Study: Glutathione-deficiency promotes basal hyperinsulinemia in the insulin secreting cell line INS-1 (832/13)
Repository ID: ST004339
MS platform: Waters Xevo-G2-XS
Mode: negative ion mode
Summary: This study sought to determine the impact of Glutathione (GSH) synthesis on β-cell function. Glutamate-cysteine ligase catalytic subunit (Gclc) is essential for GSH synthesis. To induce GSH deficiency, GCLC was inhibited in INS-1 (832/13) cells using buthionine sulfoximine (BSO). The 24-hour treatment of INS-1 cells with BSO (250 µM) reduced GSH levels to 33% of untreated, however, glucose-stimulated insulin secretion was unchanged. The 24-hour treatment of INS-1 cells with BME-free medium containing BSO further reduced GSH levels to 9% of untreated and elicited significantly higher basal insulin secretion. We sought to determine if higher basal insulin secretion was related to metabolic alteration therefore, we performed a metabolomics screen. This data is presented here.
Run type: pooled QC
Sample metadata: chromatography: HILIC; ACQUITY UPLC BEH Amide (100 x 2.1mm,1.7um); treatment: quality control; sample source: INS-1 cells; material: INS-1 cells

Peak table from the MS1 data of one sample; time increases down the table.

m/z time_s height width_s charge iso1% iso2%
165.039 30 5.9e4 2 - - -
739.467 30 5.4e4 2 1 35 15
207.138 30 3.9e4 2 - - -
737.451 30 2.6e4 2 1 40 -
463.034 30 2.5e4 1 - - -
805.481 30 2.4e4 2 1 49 -
76.969 30 1.6e4 3 - - -
444.200 30 1.5e4 2 - - -
766.476 30 1.2e4 2 - - -
119.015 30 1.2e4 2 - - -
447.064 30 1.1e4 1 - - -
751.463 30 1.1e4 2 - - -
319.230 30 1.0e4 3 - - -
197.154 30 6.9e3 2 - - -
537.279 30 6.2e3 1 - - -
873.518 30 9.8e4 2 1 56 -
812.558 30 8.5e4 2 1 46 -
205.159 30 6.2e4 2 - - -
645.387 30 5.9e4 2 1 32 -
691.398 30 5.5e4 1 - - -
810.546 30 5.4e4 2 1 54 -
208.097 30 4.8e4 2 - - -
227.038 30 4.7e4 3 - - -
779.465 30 4.2e4 1 1 44 -
559.313 30 3.8e4 2 1 31 -
659.404 30 3.6e4 2 - - -
392.040 30 3.2e4 1 - - -
223.133 30 2.7e4 1 - - -
693.394 30 2.5e4 1 - - -
701.428 30 2.5e4 2 - - -
305.213 30 2.3e4 3 - - -
781.475 30 2.0e4 2 1 42 -
815.578 30 1.5e4 1 - - -
406.234 30 1.4e4 1 - - -
871.503 30 1.1e4 2 1 65 -
628.324 30 1.1e4 3 - - -
385.140 30 9.4e3 1 - - -
437.255 30 9.1e3 1 - - -
220.146 30 6.7e3 4 - - -
447.381 31 9.1e4 2 1 25 -
